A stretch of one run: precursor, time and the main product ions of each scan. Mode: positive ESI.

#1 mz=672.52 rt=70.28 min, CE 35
Peak, m/z, intensité [%]
1, 264.3105, 4
2, 293.0083, 3
3, 300.2502, 100
4, 306.9306, 9
5, 373.0790, 7
6, 388.4263, 3
7, 425.4176, 7
8, 437.0944, 5
9, 444.1826, 18
10, 457.9365, 12
11, 487.4699, 9
12, 519.0253, 8
13, 521.5480, 6
14, 538.9978, 7
15, 552.1160, 14
16, 582.4404, 7
17, 598.6426, 13
18, 600.3957, 4
19, 610.4244, 5
20, 626.0471, 6
21, 631.3126, 3
22, 636.1388, 4
23, 640.3735, 11
24, 653.9932, 25
25, 654.8766, 22
26, 655.6920, 16

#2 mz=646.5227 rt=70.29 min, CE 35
Peak, m/z, intensité [%]
1, 217.1619, 14
2, 282.2224, 41
3, 283.2170, 4
4, 300.1328, 100
5, 301.2909, 20
6, 305.2607, 6
7, 368.9983, 12
8, 376.1479, 4
9, 533.4410, 9
10, 551.1400, 8
11, 554.4976, 7
12, 575.2791, 4
13, 586.5862, 4
14, 587.8865, 4
15, 592.2752, 4
16, 597.1375, 28
17, 608.9604, 4
18, 612.9506, 39
19, 614.4103, 9
20, 618.0452, 5
21, 628.3764, 73
22, 629.3818, 34
23, 631.4246, 14

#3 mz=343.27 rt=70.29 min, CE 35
Peak, m/z, intensité [%]
1, 307.2173, 4
2, 325.2358, 100

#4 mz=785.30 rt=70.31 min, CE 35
Peak, m/z, intensité [%]
1, 545.4026, 5
2, 562.8366, 4
3, 563.4534, 100
4, 581.5494, 6
5, 606.7062, 4
6, 607.3608, 48
7, 635.2150, 54
8, 653.2344, 4
9, 711.7941, 4
10, 766.6899, 8
11, 767.4078, 12
12, 768.3430, 3

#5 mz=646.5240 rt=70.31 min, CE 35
Peak, m/z, intensité [%]
1, 273.2891, 3
2, 282.3007, 100
3, 300.3234, 18
4, 358.2120, 4
5, 402.3666, 6
6, 461.4511, 5
7, 468.3157, 12
8, 495.3674, 5
9, 497.1047, 4
10, 519.9377, 4
11, 533.5854, 28
12, 562.4349, 13
13, 564.2984, 27
14, 573.2065, 6
15, 582.1913, 12
16, 593.3677, 5
17, 598.4539, 6
18, 602.5447, 10
19, 610.6553, 22
20, 614.4809, 55
21, 615.2567, 19
22, 620.7233, 4
23, 623.0619, 11
24, 628.3797, 31

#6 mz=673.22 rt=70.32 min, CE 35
Peak, m/z, intensité [%]
1, 201.1970, 29
2, 360.4163, 37
3, 368.1272, 71
4, 476.1431, 18
5, 508.0989, 55
6, 510.5013, 32
7, 545.0078, 65
8, 615.3718, 80
9, 627.0460, 40
10, 641.4102, 12
11, 644.3380, 38
12, 655.6174, 100

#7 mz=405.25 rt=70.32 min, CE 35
Peak, m/z, intensité [%]
1, 250.9892, 15
2, 338.3817, 4
3, 349.2922, 100
4, 356.1398, 6
5, 363.3927, 6
6, 387.1178, 8
7, 390.3461, 7

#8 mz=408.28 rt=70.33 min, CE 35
Peak, m/z, intensité [%]
1, 151.9981, 3
2, 171.0441, 13
3, 196.9901, 5
4, 222.9153, 4
5, 229.1436, 5
6, 253.1790, 3
7, 266.9782, 4
8, 283.0852, 3
9, 292.0603, 16
10, 330.3890, 7
11, 337.2121, 8
12, 339.3386, 16
13, 341.2816, 33
14, 348.4203, 34
15, 351.2827, 19
16, 354.4243, 17
17, 363.1167, 15
18, 365.0379, 16
19, 372.3476, 16
20, 373.2609, 7
21, 376.1482, 28
22, 377.3101, 7
23, 380.3302, 4
24, 381.2151, 18
25, 390.3696, 100
26, 391.2843, 52
27, 394.1217, 33
28, 399.4778, 17

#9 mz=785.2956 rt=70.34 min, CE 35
Peak, m/z, intensité [%]
1, 416.0993, 4
2, 563.4741, 100
3, 581.5034, 12
4, 607.1940, 59
5, 609.4721, 5
6, 617.3826, 4
7, 635.2474, 55
8, 723.2537, 4
9, 726.1893, 3
10, 767.3542, 16

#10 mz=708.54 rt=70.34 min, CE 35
Peak, m/z, intensité [%]
1, 185.8499, 19
2, 226.8072, 13
3, 254.1393, 11
4, 264.3207, 36
5, 279.1485, 11
6, 294.9355, 4
7, 300.2437, 100
8, 331.9440, 10
9, 343.1253, 20
10, 355.3818, 36
11, 369.2574, 10
12, 446.1215, 42
13, 461.8962, 21
14, 474.3287, 48
15, 490.5788, 11
16, 503.0334, 30
17, 515.5394, 12
18, 547.2258, 12
19, 566.2115, 12
20, 570.4247, 14
21, 576.1705, 14
22, 595.5546, 33
23, 610.9473, 11
24, 653.3865, 21
25, 660.0560, 36
26, 662.5923, 32
27, 664.1539, 11
28, 669.8291, 20
29, 677.3653, 29
30, 688.0244, 8
31, 689.4312, 9
32, 690.2280, 100
33, 691.5138, 23
34, 693.1073, 44

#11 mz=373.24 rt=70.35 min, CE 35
Peak, m/z, intensité [%]
1, 155.1076, 3
2, 167.1471, 34
3, 181.0937, 4
4, 190.8378, 6
5, 219.1392, 50
6, 221.2225, 15
7, 241.0141, 4
8, 242.7309, 8
9, 249.2213, 7
10, 260.1047, 4
11, 265.3063, 3
12, 281.2395, 7
13, 285.1117, 6
14, 291.3513, 4
15, 297.0823, 4
16, 299.2290, 3
17, 313.2278, 6
18, 314.0336, 6
19, 327.2386, 12
20, 328.2864, 4
21, 329.1534, 4
22, 330.1981, 6
23, 331.2025, 4
24, 332.0410, 6
25, 337.0744, 12
26, 338.3909, 4
27, 341.1062, 88
28, 342.1444, 31
29, 343.0641, 12
30, 345.2759, 6
31, 352.1003, 4
32, 355.1488, 100
33, 356.3511, 15
34, 357.2682, 4
35, 358.1844, 24
36, 362.6646, 4

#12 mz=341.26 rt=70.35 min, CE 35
Peak, m/z, intensité [%]
1, 113.9864, 8
2, 149.0229, 3
3, 295.2603, 3
4, 305.1764, 4
5, 323.2590, 100

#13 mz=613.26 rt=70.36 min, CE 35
Peak, m/z, intensité [%]
1, 158.9277, 5
2, 270.1986, 14
3, 282.2790, 15
4, 283.2957, 5
5, 300.1328, 49
6, 301.1050, 35
7, 310.9995, 10
8, 313.3641, 5
9, 359.0076, 5
10, 395.8677, 7
11, 419.3664, 10
12, 420.2422, 11
13, 431.4146, 23
14, 450.4390, 15
15, 482.2831, 6
16, 486.2552, 13
17, 489.1151, 6
18, 496.7465, 8
19, 515.4260, 6
20, 550.4358, 12
21, 552.1968, 7
22, 553.4131, 12
23, 554.1104, 5
24, 559.3098, 5
25, 565.4417, 9
26, 567.1791, 9
27, 577.2115, 15
28, 580.6522, 14
29, 581.3438, 100
30, 582.1949, 7
31, 583.3806, 41
32, 585.1643, 24
33, 594.0408, 18
34, 595.3365, 50
35, 598.9789, 8
36, 604.0502, 11

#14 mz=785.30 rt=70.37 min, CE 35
Peak, m/z, intensité [%]
1, 416.2590, 14
2, 563.3731, 100
3, 581.4354, 10
4, 607.2200, 64
5, 635.2870, 47
6, 653.2380, 4
7, 739.1734, 4
8, 757.4285, 5
9, 767.2693, 23
10, 768.4860, 9

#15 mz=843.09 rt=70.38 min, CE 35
Peak, m/z, intensité [%]
1, 264.2568, 33
2, 317.9672, 40
3, 319.3162, 8
4, 469.3730, 60
5, 470.4313, 6
6, 543.3239, 20
7, 581.5518, 16
8, 587.6052, 4
9, 596.6286, 41
10, 616.2076, 13
11, 635.3492, 24
12, 646.5304, 12
13, 692.8056, 100
14, 699.8835, 27
15, 762.8871, 25
16, 797.7197, 9
17, 799.9756, 53
18, 802.9208, 24
19, 806.5569, 43
20, 818.8147, 34
21, 824.0284, 11
22, 825.1450, 18
23, 826.8015, 82
24, 835.6039, 50

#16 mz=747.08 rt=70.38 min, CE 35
Peak, m/z, intensité [%]
1, 282.2578, 24
2, 300.2114, 13
3, 331.3337, 7
4, 355.1088, 11
5, 357.2761, 12
6, 414.2552, 28
7, 417.3630, 4
8, 430.3155, 4
9, 435.0133, 8
10, 447.1768, 56
11, 476.2233, 39
12, 521.2957, 5
13, 539.2944, 31
14, 550.3094, 11
15, 566.4587, 11
16, 584.4569, 17
17, 595.2250, 36
18, 598.3753, 10
19, 605.1100, 95
20, 615.0057, 13
21, 643.1276, 20
22, 649.2391, 23
23, 652.6166, 16
24, 663.6962, 10
25, 682.3295, 10
26, 697.4985, 16
27, 710.9283, 31
28, 715.4097, 21
29, 728.5150, 100
30, 729.6628, 8
31, 739.1796, 51

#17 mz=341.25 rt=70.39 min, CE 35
Peak, m/z, intensité [%]
1, 114.0814, 12
2, 191.1739, 5
3, 299.1462, 4
4, 313.1957, 3
5, 323.3195, 100

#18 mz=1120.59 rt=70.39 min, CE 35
Peak, m/z, intensité [%]
1, 917.0958, 100
2, 989.9973, 19
3, 991.8330, 46
4, 1084.2786, 58
5, 1088.7650, 31
6, 1102.5565, 49

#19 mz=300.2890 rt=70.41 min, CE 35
Peak, m/z, intensité [%]
1, 282.2872, 100

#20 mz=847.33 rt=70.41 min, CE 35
Peak, m/z, intensité [%]
1, 294.2660, 57
2, 300.3486, 21
3, 469.0825, 41
4, 487.2725, 36
5, 532.3587, 15
6, 535.2835, 20
7, 557.6005, 55
8, 588.2824, 24
9, 640.0784, 47
10, 661.1394, 25
11, 691.2247, 50
12, 721.6149, 9
13, 733.4438, 23
14, 740.3763, 24
15, 758.7639, 68
16, 793.5322, 100
17, 803.0893, 15
18, 810.8843, 27
19, 815.3740, 49
20, 828.7712, 53
21, 829.5773, 85

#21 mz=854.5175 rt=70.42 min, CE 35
Peak, m/z, intensité [%]
1, 354.9501, 7
2, 369.1970, 6
3, 384.7918, 7
4, 425.9143, 9
5, 495.9872, 5
6, 627.3007, 12
7, 639.5027, 8
8, 679.3680, 7
9, 689.1921, 9
10, 699.3007, 16
11, 756.4511, 100
12, 774.5107, 30
13, 790.6187, 11
14, 795.5257, 20
15, 808.2238, 7
16, 813.7188, 13
17, 818.7237, 6
18, 825.0383, 4
19, 826.7847, 26
20, 835.1412, 6
21, 836.4374, 9

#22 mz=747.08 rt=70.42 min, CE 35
Peak, m/z, intensité [%]
1, 252.2539, 9
2, 282.2988, 31
3, 298.9321, 13
4, 300.0742, 33
5, 359.2740, 9
6, 420.3382, 32
7, 430.2216, 16
8, 447.4186, 17
9, 455.9354, 21
10, 459.8280, 12
11, 508.5581, 43
12, 532.4718, 7
13, 548.1945, 11
14, 563.3431, 17
15, 584.2211, 20
16, 592.1771, 27
17, 595.4875, 35
18, 596.5527, 11
19, 599.4303, 7
20, 610.8776, 4
21, 654.9707, 18
22, 671.3533, 14
23, 711.3019, 4
24, 713.4727, 11
25, 714.5446, 88
26, 715.2958, 17
27, 728.3538, 68
28, 729.3972, 100
29, 730.7817, 38

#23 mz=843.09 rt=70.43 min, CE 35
Peak, m/z, intensité [%]
1, 282.2668, 60
2, 469.2735, 8
3, 473.5661, 86
4, 494.8918, 8
5, 515.7523, 19
6, 525.8318, 7
7, 542.9792, 20
8, 548.3094, 18
9, 569.2715, 16
10, 597.3408, 23
11, 606.7024, 48
12, 626.9993, 27
13, 664.7471, 22
14, 670.5530, 31
15, 701.7285, 34
16, 711.3920, 46
17, 750.1803, 35
18, 763.9849, 17
19, 774.8758, 10
20, 781.4562, 11
21, 801.6241, 38
22, 807.5431, 42
23, 824.1939, 100
24, 825.4651, 41
25, 826.1281, 23
26, 827.9684, 20

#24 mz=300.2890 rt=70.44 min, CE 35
Peak, m/z, intensité [%]
1, 282.2990, 100

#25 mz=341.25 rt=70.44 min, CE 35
Peak, m/z, intensité [%]
1, 113.9025, 10
2, 134.8818, 3
3, 247.3124, 4
4, 299.2993, 4
5, 313.0866, 3
6, 323.2474, 100

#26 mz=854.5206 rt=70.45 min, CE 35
Peak, m/z, intensité [%]
1, 230.7802, 9
2, 300.3134, 13
3, 424.4947, 18
4, 426.8490, 8
5, 494.4473, 31
6, 528.4733, 13
7, 550.0750, 5
8, 583.5016, 11
9, 598.3627, 19
10, 618.4264, 26
11, 654.4582, 9
12, 671.3116, 13
13, 695.1559, 24
14, 704.5975, 17
15, 713.2081, 16
16, 756.5460, 100
17, 768.0749, 7
18, 772.5733, 48
19, 774.7271, 5
20, 795.5925, 12
21, 800.2936, 10
22, 808.0639, 7
23, 809.9550, 7
24, 815.3209, 26
25, 836.4088, 24

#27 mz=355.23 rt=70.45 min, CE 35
Peak, m/z, intensité [%]
1, 225.1237, 4
2, 261.2422, 3
3, 311.2248, 3
4, 313.3648, 17
5, 314.0166, 8
6, 323.2077, 8
7, 337.2383, 100

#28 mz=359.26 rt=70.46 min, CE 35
Peak, m/z, intensité [%]
1, 233.2028, 5
2, 295.1042, 5
3, 299.2222, 7
4, 323.3134, 8
5, 341.1546, 100
6, 341.8593, 6

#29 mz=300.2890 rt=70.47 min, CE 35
Peak, m/z, intensité [%]
1, 282.3508, 100

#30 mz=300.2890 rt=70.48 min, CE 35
Peak, m/z, intensité [%]
1, 283.2502, 100

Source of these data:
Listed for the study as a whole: food metagenome, blank sample
MS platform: LTQ-FT (Thermo Fisher Scientific)
This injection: organism: food metagenome; food: Pork sausage Vienna
Data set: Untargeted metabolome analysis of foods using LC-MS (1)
